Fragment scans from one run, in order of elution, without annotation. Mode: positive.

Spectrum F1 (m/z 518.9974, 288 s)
m/z (Th)	Abundance
133.0843	248
167.1043	354
177.1238	275
299.9246	351
302.9675	328
306.8918	360
316.9598	271
339.9791	423
369.1964	334
370.8873	275
381.8046	304
498.5005	632
507.4978	999
508.0342	318
508.5169	559
509.9993	308
511.0101	318
516.5097	321

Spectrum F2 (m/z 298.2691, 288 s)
m/z (Th)	Abundance
106.0665	187
163.1449	137
165.1292	170
214.2144	205
234.8953	486
250.2597	243
251.2654	185
260.2335	220
270.9121	38
280.2600	999
281.2678	167
290.9754	197

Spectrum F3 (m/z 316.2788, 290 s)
m/z (Th)	Abundance
197.1890	92
250.2506	120
251.2578	31
263.2352	32
278.2498	61
280.2617	999
281.2660	214
298.2738	205
299.2763	37

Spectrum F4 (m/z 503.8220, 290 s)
m/z (Th)	Abundance
85.0659	304
103.0746	999
103.0993	244
117.0969	272
129.0854	252
147.0995	379
177.1087	402
191.1239	602
203.7710	291
209.1240	301
245.1375	262
253.1539	379
260.1595	260
314.8237	254
356.8456	257
368.8775	260
376.3991	301
503.8226	698

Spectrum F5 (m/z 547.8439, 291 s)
m/z (Th)	Abundance
103.0740	999
117.0890	235
133.0848	402
147.0943	256
158.1127	208
161.1159	395
175.1325	252
177.1152	267
191.1268	186
201.0392	168
219.1570	202
224.1356	167
291.1602	167
380.3756	175
432.7500	173
493.8028	164
497.8209	210
545.3514	210

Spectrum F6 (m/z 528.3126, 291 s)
m/z (Th)	Abundance
89.0635	83
103.0755	263
117.0879	117
133.0860	230
134.1222	101
147.1020	75
161.1160	122
177.1100	71
209.1359	91
391.8607	81
439.9535	77
466.8564	80
498.4913	215
517.3415	74
525.3085	137
525.8041	83
526.3380	91
528.3174	999

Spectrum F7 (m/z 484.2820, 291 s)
m/z (Th)	Abundance
103.0516	419
104.0765	544
115.0742	447
117.0865	999
118.0937	469
133.0868	898
147.0996	584
175.1026	362
177.1100	881
193.1075	440
253.1642	372
301.8386	465
309.3695	365
336.8879	408
429.2690	394
456.8230	412
465.8061	387
482.3142	444

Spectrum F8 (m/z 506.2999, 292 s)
m/z (Th)	Abundance
103.0766	233
133.0466	125
147.1003	174
177.1090	108
253.1537	117
286.1441	85
335.8213	88
360.8904	110
376.8323	103
447.9172	85
462.8564	87
477.2508	124
493.2616	103
493.5188	91
498.4714	99
503.8506	125
504.6161	201
506.3035	999

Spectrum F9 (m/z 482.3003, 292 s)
m/z (Th)	Abundance
103.0735	999
117.0867	813
133.0858	592
162.1109	355
209.1179	267
231.1389	267
260.1655	269
261.1552	272
284.1476	264
284.8799	310
351.2438	310
384.8224	288
386.8512	261
416.1638	288
440.2842	296
457.3199	307
465.8782	264
470.0344	272

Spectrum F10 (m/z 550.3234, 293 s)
m/z (Th)	Abundance
89.0612	479
103.0769	688
117.0880	763
133.0839	999
161.1176	632
177.1110	632
178.1131	464
258.1359	404
265.1199	397
379.2059	412
381.1741	400
403.2313	472
457.8177	457
512.8198	393
526.9960	472
547.3355	969
548.3517	726
548.6456	696

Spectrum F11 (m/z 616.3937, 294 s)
m/z (Th)	Abundance
87.0401	476
103.0741	870
133.0826	999
161.0706	599
193.1008	458
233.1318	582
253.1669	511
263.1878	828
332.8911	640
347.2009	452
424.5166	788
429.8345	500
472.9623	705
525.5256	617
597.0150	464
613.3625	764
613.8767	899
614.3702	987

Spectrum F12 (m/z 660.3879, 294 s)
m/z (Th)	Abundance
103.0722	393
117.1082	246
304.2731	266
394.8206	294
410.8384	241
438.8258	207
451.7525	260
466.3460	260
468.3228	202
479.2538	209
518.0917	383
518.7860	207
520.3452	237
568.7832	243
644.9896	209
657.3839	234
657.9262	450
660.3931	999

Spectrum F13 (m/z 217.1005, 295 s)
m/z (Th)	Abundance
80.9493	101
129.0718	56
172.9627	76
201.0404	101
217.1042	999

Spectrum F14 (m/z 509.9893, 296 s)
m/z (Th)	Abundance
167.0638	154
202.1067	180
250.9072	177
304.2120	161
309.9711	151
350.8670	154
386.3793	156
395.4865	247
427.8340	197
437.9482	149
452.7792	151
456.3984	148
493.9990	211
498.4908	377
499.4844	226
503.5354	188
507.5023	999
507.9955	336

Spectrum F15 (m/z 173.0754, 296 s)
m/z (Th)	Abundance
149.9370	141
155.0465	149
155.9798	209
156.9730	93
173.0761	999

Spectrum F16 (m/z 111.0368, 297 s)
m/z (Th)	Abundance
79.0171	610
88.0236	719
89.0270	459
90.9448	467
91.0238	412
99.0110	871
100.0330	999
108.9515	136

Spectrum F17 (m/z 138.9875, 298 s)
m/z (Th)	Abundance
84.9626	916
85.9595	117
102.9687	246
118.0052	65
120.9779	620
127.0334	239
138.9910	999

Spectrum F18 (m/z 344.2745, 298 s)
m/z (Th)	Abundance
109.1043	229
115.0726	313
162.0188	227
241.2315	122
246.2307	135
266.9609	168
274.8825	181
295.9149	275
302.0521	112
318.9067	148
322.8853	255
325.1355	196
344.2775	999

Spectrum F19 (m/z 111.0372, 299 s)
m/z (Th)	Abundance
88.0210	999
91.0268	400
107.9707	71

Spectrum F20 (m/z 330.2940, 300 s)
m/z (Th)	Abundance
83.0165	94
91.0531	138
93.0706	104
120.0789	153
190.8686	91
219.0231	134
240.8638	93
241.9320	112
275.1956	97
277.2165	97
294.2805	999
294.9153	106
295.2865	162
310.9103	146
312.2045	105
312.2965	264
313.2995	100
316.8994	115

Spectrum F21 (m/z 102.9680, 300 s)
m/z (Th)	Abundance
79.0188	776
84.9599	999
89.0252	181

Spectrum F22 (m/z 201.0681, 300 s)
m/z (Th)	Abundance
127.9949	96
169.0903	216
183.1700	145
201.0721	999

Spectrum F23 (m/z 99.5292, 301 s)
m/z (Th)	Abundance
79.0173	999
80.9944	681
88.0226	924
97.0261	719
97.9251	420

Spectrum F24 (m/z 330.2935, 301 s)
m/z (Th)	Abundance
112.9929	306
165.1314	204
193.2028	284
237.8712	383
249.2529	193
251.2349	292
256.8711	423
260.9160	346
262.2489	273
264.2660	160
275.2031	383
276.2595	292
292.2689	310
294.2788	999
295.2116	204
296.2748	211
312.2899	638
313.2951	255

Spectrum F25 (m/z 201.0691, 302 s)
m/z (Th)	Abundance
83.0476	164
159.9668	89
176.9797	267
177.9510	127
181.0435	150
201.0708	999

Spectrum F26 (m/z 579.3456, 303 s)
m/z (Th)	Abundance
103.0747	157
117.0901	172
162.0736	91
175.1136	71
216.1242	68
304.1893	79
305.8371	112
308.3853	67
360.3803	67
408.8298	65
429.8378	101
477.4704	66
478.9973	67
505.7696	66
514.2944	90
576.8704	139
577.3654	182
579.3527	999

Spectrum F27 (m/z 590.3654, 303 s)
m/z (Th)	Abundance
89.0557	272
91.0733	203
103.0736	999
117.0908	711
133.0874	522
147.1020	667
175.1339	279
177.1166	286
179.1257	238
187.1114	425
191.1301	390
193.1077	196
223.1483	406
383.0621	201
387.2540	212
504.8182	251
525.0956	196
558.3565	217

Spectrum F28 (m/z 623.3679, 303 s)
m/z (Th)	Abundance
89.0570	366
89.0743	435
103.0749	947
115.0362	279
133.0852	878
136.0782	281
147.0980	373
221.1352	262
253.1491	255
371.8460	283
372.6906	331
381.2518	427
458.0815	305
506.8076	281
538.1207	250
620.8575	378
620.9036	999
621.4104	994

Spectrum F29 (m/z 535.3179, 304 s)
m/z (Th)	Abundance
103.0731	209
117.0915	283
133.0827	145
161.1188	76
177.1131	80
202.1158	76
297.1728	89
311.1986	115
445.2759	83
445.9042	75
477.2615	73
508.2491	83
527.7510	76
532.3235	74
532.8140	101
532.8527	142
533.3400	116
535.3248	999

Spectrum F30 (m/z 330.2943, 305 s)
m/z (Th)	Abundance
108.0850	97
109.1034	179
251.1301	108
256.8858	135
265.2758	70
274.8824	102
277.2474	134
294.2787	999
294.8878	126
295.2802	274
295.3302	115
308.8892	128
309.3201	82
310.8982	108
312.2921	80
320.1372	198
330.2968	702

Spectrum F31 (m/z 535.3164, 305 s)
m/z (Th)	Abundance
117.0923	613
131.1061	445
147.1038	999
176.0991	325
191.1255	358
213.1060	440
273.1602	294
280.0450	280
282.6863	269
304.1853	316
305.8243	280
336.8076	370
486.2964	297
490.3174	266
501.5015	333
521.0303	263
532.8627	568
533.3352	739

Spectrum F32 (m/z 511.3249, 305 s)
m/z (Th)	Abundance
89.0601	490
117.0897	999
118.0935	700
161.1156	469
209.1189	429
213.1193	429
299.9188	441
309.3404	558
311.8899	405
369.8405	457
451.4995	413
454.9339	554
461.2810	417
479.2795	408
485.3510	421
498.4915	704
507.4984	955
509.6580	405

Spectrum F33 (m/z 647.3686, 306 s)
m/z (Th)	Abundance
83.0499	71
117.1200	66
201.1613	88
213.1574	48
235.1732	48
285.2206	66
293.2228	49
343.2272	59
357.2482	56
411.3323	54
453.3386	999
454.3347	144
455.3364	63
457.3286	49
471.3531	51
489.9755	57
645.0164	65
645.3893	326

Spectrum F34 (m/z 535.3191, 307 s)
m/z (Th)	Abundance
103.0727	615
117.0932	492
271.1499	543
275.8580	661
348.0850	476
349.8464	461
362.8033	697
375.2292	436
382.7834	671
399.3554	507
404.8210	492
421.8355	425
431.3366	563
441.8415	430
461.0636	512
524.8878	559
532.8157	999
533.3427	948

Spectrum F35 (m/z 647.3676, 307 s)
m/z (Th)	Abundance
133.1005	227
139.0460	236
242.0928	277
368.9964	391
392.8112	347
458.8171	265
498.0910	343
514.7905	211
516.7352	309
537.9868	233
553.1766	236
553.7043	277
563.7824	290
572.7356	384
590.7184	214
592.9413	306
644.0540	290
645.3842	999

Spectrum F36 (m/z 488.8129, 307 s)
m/z (Th)	Abundance
87.0535	717
117.0858	726
134.0976	990
143.1077	947
163.1494	683
221.1426	828
276.1216	657
284.8931	760
297.1874	606
319.1912	802
370.8799	999
387.2443	564
400.4413	726
406.9365	674
416.2296	726
455.8181	674
465.2591	879
480.4718	709

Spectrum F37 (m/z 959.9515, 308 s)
m/z (Th)	Abundance
175.1330	713
336.0840	651
423.2468	999
479.2615	687
604.7082	919
660.7200	642
663.3945	651
713.5949	954
738.9697	705
767.3284	776
796.1844	660
826.5640	598
850.9228	892
858.8084	767
859.0107	553
932.4863	981
941.4643	633
957.9826	580

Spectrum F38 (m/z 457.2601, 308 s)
m/z (Th)	Abundance
103.0733	394
136.9175	381
139.0492	999
147.1018	425
185.9439	381
220.0873	448
222.1411	399
231.1109	331
290.1291	385
336.8138	421
340.8763	457
345.3195	376
362.8384	434
368.8683	399
398.8646	488
401.2147	394
406.4872	484
420.8310	578

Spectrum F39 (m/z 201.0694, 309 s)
m/z (Th)	Abundance
158.9667	202
159.9734	137
163.0742	34
176.9693	131
201.0722	999

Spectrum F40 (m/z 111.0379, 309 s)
m/z (Th)	Abundance
79.0557	100
79.0948	153
87.0037	703
88.0216	999
91.0232	79
97.0305	724
99.0126	592
101.0037	169

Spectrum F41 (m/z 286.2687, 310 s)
m/z (Th)	Abundance
194.9202	58
220.9291	68
225.1491	79
227.0093	46
238.2556	191
245.0715	100
250.2495	87
264.9099	72
266.9546	77
268.2626	999
269.0934	45
269.2631	125
270.2752	80
270.9484	77
271.9174	110
286.2712	253

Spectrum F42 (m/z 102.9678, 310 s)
m/z (Th)	Abundance
84.9592	999
88.0217	211
97.0018	241
100.0293	224

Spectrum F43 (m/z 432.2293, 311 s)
m/z (Th)	Abundance
91.0545	55
107.0905	45
119.0850	999
129.0548	117
135.0787	350
147.0630	53
233.0704	106
257.8730	48
281.1352	397
295.1227	57
300.1200	92
309.1070	68
367.0239	53
367.1477	127
370.8676	47
415.2083	656
416.2122	69
417.2190	56

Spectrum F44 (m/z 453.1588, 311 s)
m/z (Th)	Abundance
103.0753	687
147.1008	892
177.1119	722
177.1324	874
275.1133	794
278.1452	517
305.1284	446
318.8478	517
341.8504	749
358.1937	678
374.9096	473
390.9800	446
396.3101	464
417.8381	535
432.2744	714
433.0053	571
437.2027	999
448.2502	731

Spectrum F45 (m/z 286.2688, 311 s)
m/z (Th)	Abundance
133.9677	201
134.0883	78
137.1316	108
177.0931	167
177.1115	229
197.1856	190
226.2266	110
239.2558	138
245.0662	184
248.2365	102
250.2504	121
251.2422	171
258.8954	140
266.9480	167
268.2586	999
268.9435	112
269.2675	154
277.9171	194

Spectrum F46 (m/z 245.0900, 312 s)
m/z (Th)	Abundance
135.0797	843
169.0521	999
178.0500	718
200.1267	695
204.1270	640
226.1742	421
233.0412	359

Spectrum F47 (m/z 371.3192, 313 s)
m/z (Th)	Abundance
268.2621	999
269.2645	197

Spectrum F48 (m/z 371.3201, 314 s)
m/z (Th)	Abundance
268.2619	999
269.2665	196

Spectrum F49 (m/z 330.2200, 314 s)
m/z (Th)	Abundance
102.0520	181
130.0470	490
148.0586	999
148.0881	191
183.1706	124
250.0193	114
256.8720	128
292.8980	189
294.9016	84
295.1938	137
297.8893	132
311.1845	114
313.2755	158
317.3930	149
321.3802	153

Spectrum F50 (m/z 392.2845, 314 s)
m/z (Th)	Abundance
95.0584	574
124.0425	999
249.1007	538
268.2767	184
291.1155	503
296.8951	496
331.2094	503
332.8566	213
334.8741	715
348.3099	453
370.3844	879
371.8866	361
388.8319	383
390.1486	276
390.2579	617

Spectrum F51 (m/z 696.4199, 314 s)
m/z (Th)	Abundance
148.1018	114
191.1292	114
199.0901	120
202.1015	121
263.1831	159
403.3513	117
424.8807	126
424.9309	119
450.2449	135
450.6625	103
455.0102	146
500.8084	140
544.7576	106
587.6931	134
625.7456	124
694.4021	110
694.4446	157
696.4280	999

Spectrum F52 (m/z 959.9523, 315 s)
m/z (Th)	Abundance
451.3151	69
543.9810	121
594.1095	95
703.1066	68
720.7086	66
786.2860	66
823.9470	69
839.4872	75
839.8133	77
843.6105	109
843.7692	83
872.2945	74
880.7572	86
883.9865	91
909.1229	105
923.6536	93
933.6216	103
959.9651	999

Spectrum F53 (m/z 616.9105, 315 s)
m/z (Th)	Abundance
101.0601	206
103.0758	440
117.0901	999
133.0853	691
147.0989	382
161.1158	360
177.1110	181
212.8863	187
221.1387	230
231.1299	236
250.1651	236
255.1097	204
260.1609	171
265.1796	238
305.2278	212
362.0244	171
369.2375	171
475.1106	162

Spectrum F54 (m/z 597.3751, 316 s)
m/z (Th)	Abundance
89.0748	129
103.0740	999
117.0901	838
133.0894	257
147.1005	337
161.1173	215
175.1335	208
179.1324	136
191.1278	247
231.1162	152
285.1271	146
285.1612	160
365.2499	136
427.7895	129
495.8104	146
545.3874	152
547.3995	137
548.7764	137

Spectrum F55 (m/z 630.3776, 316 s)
m/z (Th)	Abundance
103.0760	114
117.0885	106
133.0859	90
135.0886	75
373.7496	57
384.7802	69
458.8304	62
467.3324	85
473.1544	73
477.7628	74
501.7505	59
503.3213	65
525.1647	74
528.8865	57
567.3344	56
585.9526	56
627.9138	108
630.3815	999

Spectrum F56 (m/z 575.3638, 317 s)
m/z (Th)	Abundance
89.0583	428
90.0630	217
103.0753	786
103.0951	192
117.0916	999
147.1007	602
161.1177	313
177.1169	213
192.1269	209
238.1470	192
389.8416	278
449.2598	209
459.8424	231
480.9107	207
538.3533	197
544.8934	237
573.3328	477
573.8204	209

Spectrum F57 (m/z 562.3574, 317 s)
m/z (Th)	Abundance
103.0713	615
117.0918	763
131.1068	999
143.1035	581
147.1016	787
161.1150	669
177.1053	586
194.1198	546
231.1321	551
238.1480	708
279.1857	517
369.1623	487
413.8412	581
417.2526	497
488.3098	526
503.2962	595
560.0049	571
560.3478	659

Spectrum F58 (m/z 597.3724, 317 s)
m/z (Th)	Abundance
89.0580	245
103.0737	999
117.0892	315
131.1044	456
133.0816	341
147.1028	450
147.1654	236
191.1240	307
213.1152	205
348.1226	281
359.2074	213
410.3434	213
421.7481	194
486.7768	253
486.9511	196
564.2608	194
593.0092	232
595.3454	292

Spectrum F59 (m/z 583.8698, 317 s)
m/z (Th)	Abundance
103.0725	999
117.0920	546
129.0892	502
131.1062	663
175.1296	575
189.1522	570
191.1355	604
253.1593	653
282.1700	521
289.1914	629
307.0803	487
310.0742	487
323.8675	580
361.8601	716
405.2526	819
535.2232	477
543.3023	492
548.7747	629

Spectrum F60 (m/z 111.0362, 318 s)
m/z (Th)	Abundance
79.0190	407
88.0205	999
90.1230	81
97.0313	380
109.0184	346

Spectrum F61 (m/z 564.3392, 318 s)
m/z (Th)	Abundance
117.0893	999
131.1048	258
133.0861	229
165.0965	197
177.1104	248
205.1484	238
253.1653	236
268.1537	201
282.2298	219
401.2294	209
418.7903	274
427.7326	233
534.8043	201
561.3392	441
561.3950	197
561.8290	205
561.8715	199
562.3708	319

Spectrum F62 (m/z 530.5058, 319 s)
m/z (Th)	Abundance
81.0311	370
89.0579	417
103.0760	655
133.0833	739
135.1017	412
262.9156	374
317.1337	468
318.9720	434
356.2355	370
404.9773	404
444.8440	463
492.3983	417
493.7968	489
498.3132	366
505.0137	370
507.4968	999
519.4960	370
527.0413	523

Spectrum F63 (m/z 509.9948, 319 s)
m/z (Th)	Abundance
117.0889	208
133.0837	167
147.1019	201
148.1047	152
161.1173	332
177.1141	169
295.8273	141
349.1154	221
356.2847	146
372.8962	165
373.2122	193
453.9514	182
456.7543	141
460.4742	182
498.4903	178
507.2957	156
507.4969	999
508.0060	172

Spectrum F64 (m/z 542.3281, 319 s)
m/z (Th)	Abundance
103.0761	106
161.1165	71
187.1157	97
204.1039	64
238.1407	76
276.1628	87
330.8859	68
377.8812	83
413.9825	82
419.3644	84
420.8391	70
428.8340	83
437.8478	80
494.2321	65
498.8305	80
514.8348	62
539.3482	67
542.3353	999

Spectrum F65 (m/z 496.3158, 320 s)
m/z (Th)	Abundance
103.0751	950
105.0771	710
147.0981	999
177.1174	549
185.1120	598
206.0377	512
232.1125	537
265.1716	512
321.9331	512
342.3496	648
345.1889	648
374.8372	648
436.9525	537
442.0021	567
445.4878	512
447.8155	518
459.3243	722
476.2922	684

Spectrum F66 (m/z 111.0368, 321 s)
m/z (Th)	Abundance
79.0188	785
88.0232	909
91.0265	648
96.0807	145
97.0266	648
100.0343	710
106.0314	999
111.0401	599

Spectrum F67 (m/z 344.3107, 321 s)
m/z (Th)	Abundance
110.0973	132
194.9172	92
196.0053	79
225.2180	207
227.1393	126
242.2467	125
263.2767	92
278.2839	272
292.8886	128
306.2673	98
307.2726	96
308.2936	999
309.3196	190
326.3036	361
327.1989	95
327.3138	129
328.2047	86
331.2014	163

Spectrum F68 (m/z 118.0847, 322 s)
m/z (Th)	Abundance
118.0396	182
118.0852	999

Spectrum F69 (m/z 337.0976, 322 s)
m/z (Th)	Abundance
107.0906	758
125.1300	694
179.0192	943
189.1273	573
218.1103	509
267.9162	962
272.8875	740
273.2767	231
288.9002	999
311.1920	536
317.3046	500
317.9373	675
329.8784	629
329.9814	832

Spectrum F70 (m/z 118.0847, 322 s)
m/z (Th)	Abundance
82.9158	107
100.0247	139
118.0848	999

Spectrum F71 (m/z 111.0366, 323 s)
m/z (Th)	Abundance
79.0181	362
88.0243	999
97.0283	459
99.0145	301

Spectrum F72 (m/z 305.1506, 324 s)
m/z (Th)	Abundance
204.8734	999
208.0625	675
210.9216	795
270.0108	521
295.9317	640

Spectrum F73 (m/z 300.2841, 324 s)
m/z (Th)	Abundance
210.0701	179
211.2052	199
226.1727	73
239.1904	157
240.9448	221
242.9074	204
246.1494	218
264.2653	260
269.9219	187
279.0174	291
282.2789	999
282.3126	350
283.1625	227
283.2871	174

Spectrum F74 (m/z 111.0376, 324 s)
m/z (Th)	Abundance
79.0153	837
87.0058	899
88.0243	999
90.8618	186
92.9415	108

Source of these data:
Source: Homo sapiens
MS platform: maXis
Study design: Skin swabs from healthy women were analysed by LC-MS/MS to study chemical changes on facial skin relevant to a beauty product. Samples come from several skin sites (A and B series, sites 01-03) across panelists and plates, with blanks and a reference personal care product.
Method: C18 reverse phase, ESI positive, maXis
Extract: ethanol-water 1:1
Clinical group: healthy
Material: facial skin swab
Data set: Shiseido skin samples
Keywords: skin, beauty products
